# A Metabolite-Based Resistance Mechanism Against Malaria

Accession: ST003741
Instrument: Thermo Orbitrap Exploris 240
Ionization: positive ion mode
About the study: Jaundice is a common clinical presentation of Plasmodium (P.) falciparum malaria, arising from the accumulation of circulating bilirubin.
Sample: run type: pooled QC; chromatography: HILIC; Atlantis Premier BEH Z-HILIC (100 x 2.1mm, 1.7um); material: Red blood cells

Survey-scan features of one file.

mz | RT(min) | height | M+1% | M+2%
889.586 | 15.30 | 1.9e5 | - | -
756.650 | 15.30 | 1.9e5 | - | -
839.108 | 15.30 | 1.8e5 | - | -
845.440 | 15.30 | 1.8e5 | - | -
802.261 | 15.30 | 1.8e5 | - | -
890.175 | 15.30 | 1.6e5 | - | -
889.293 | 15.30 | 1.6e5 | - | -
319.072 | 15.30 | 1.5e5 | - | -
758.500 | 15.30 | 1.3e5 | - | -
840.055 | 15.30 | 1.3e5 | - | -
845.219 | 15.30 | 1.2e5 | 110 | -
858.059 | 15.30 | 1.1e5 | - | -
93.501 | 15.30 | 9.4e4 | - | -
405.009 | 15.31 | 3.9e5 | - | -
892.821 | 15.31 | 2.4e5 | - | -
723.287 | 15.31 | 2.3e5 | - | -
794.631 | 15.31 | 2.2e5 | - | -
844.164 | 15.31 | 2.2e5 | - | -
422.035 | 15.31 | 1.7e5 | - | -
840.833 | 15.31 | 1.7e5 | - | -
889.466 | 15.31 | 1.7e5 | - | -
844.830 | 15.31 | 1.6e5 | 73 | -
839.277 | 15.31 | 1.5e5 | - | -
759.750 | 15.31 | 1.3e5 | - | -
793.050 | 15.31 | 1.3e5 | - | -
799.788 | 15.31 | 1.3e5 | - | -
885.799 | 15.31 | 1.2e5 | - | -
760.396 | 15.31 | 9.5e4 | - | -
797.735 | 15.33 | 2.8e5 | - | -
589.043 | 15.33 | 1.9e5 | - | -
839.832 | 15.33 | 1.9e5 | - | -
894.289 | 15.33 | 1.7e5 | - | -
889.176 | 15.33 | 1.7e5 | - | -
765.503 | 15.33 | 1.5e5 | - | -
837.276 | 15.33 | 1.3e5 | - | -
889.349 | 15.33 | 1.1e5 | - | -
759.301 | 15.34 | 5.6e5 | - | -
794.999 | 15.34 | 1.9e5 | - | -
688.547 | 15.34 | 1.8e5 | - | -
882.574 | 15.34 | 1.6e5 | - | -
755.049 | 15.34 | 1.3e5 | - | -
844.496 | 15.36 | 4.1e5 | - | -
796.684 | 15.36 | 2.0e5 | - | -
757.751 | 15.36 | 1.7e5 | 95 | -
794.367 | 15.36 | 1.5e5 | - | -
843.054 | 15.36 | 1.5e5 | - | -
838.831 | 15.37 | 4.1e5 | - | -
760.148 | 15.37 | 2.3e5 | - | -
756.350 | 15.37 | 1.4e5 | - | -
887.821 | 15.37 | 1.3e5 | - | -
857.869 | 15.37 | 1.1e5 | - | -
886.117 | 15.37 | 9.3e4 | - | -
846.995 | 15.39 | 2.2e5 | - | -
723.335 | 15.39 | 2.1e5 | - | -
842.888 | 15.39 | 2.1e5 | - | -
794.262 | 15.39 | 1.9e5 | - | -
888.525 | 15.39 | 1.3e5 | - | -
892.645 | 15.39 | 1.3e5 | - | -
844.938 | 15.39 | 1.3e5 | - | -
886.582 | 15.39 | 1.1e5 | - | -
759.251 | 15.41 | 4.2e5 | - | -
843.331 | 15.41 | 3.0e5 | - | -
756.450 | 15.41 | 2.4e5 | - | -
892.350 | 15.41 | 1.9e5 | - | -
802.313 | 15.41 | 1.8e5 | - | -
795.946 | 15.41 | 1.7e5 | - | -
755.200 | 15.41 | 1.6e5 | - | -
885.465 | 15.41 | 1.6e5 | - | -
892.469 | 15.41 | 1.5e5 | - | -
886.525 | 15.41 | 1.5e5 | - | -
837.607 | 15.41 | 1.5e5 | - | -
889.113 | 15.41 | 1.4e5 | - | -
802.524 | 15.41 | 1.4e5 | - | -
858.225 | 15.41 | 1.1e5 | - | -
759.150 | 15.42 | 2.5e5 | - | -
847.053 | 15.42 | 2.3e5 | - | -
799.891 | 15.42 | 1.9e5 | - | -
843.110 | 15.42 | 1.7e5 | - | -
723.048 | 15.42 | 1.7e5 | - | -
796.000 | 15.42 | 1.5e5 | - | -
793.788 | 15.42 | 1.2e5 | - | -
857.066 | 15.42 | 9.4e4 | - | -
167.012 | 15.44 | 4.1e5 | - | -
798.105 | 15.44 | 3.6e5 | - | -
798.579 | 15.44 | 3.0e5 | - | -
794.208 | 15.44 | 2.3e5 | - | -
841.888 | 15.44 | 2.1e5 | - | -
795.105 | 15.44 | 1.8e5 | - | -
756.550 | 15.44 | 1.7e5 | - | -
802.471 | 15.44 | 1.3e5 | - | -
758.050 | 15.44 | 1.2e5 | - | -
798.894 | 15.45 | 1.5e5 | - | -
839.386 | 15.45 | 1.5e5 | - | -
847.108 | 15.45 | 1.5e5 | 81 | -
723.527 | 15.45 | 1.3e5 | - | -
758.450 | 15.45 | 1.2e5 | - | -
844.662 | 15.47 | 4.3e5 | - | -
839.331 | 15.47 | 2.5e5 | - | -
891.764 | 15.47 | 2.4e5 | - | -
896.703 | 15.47 | 2.4e5 | - | -
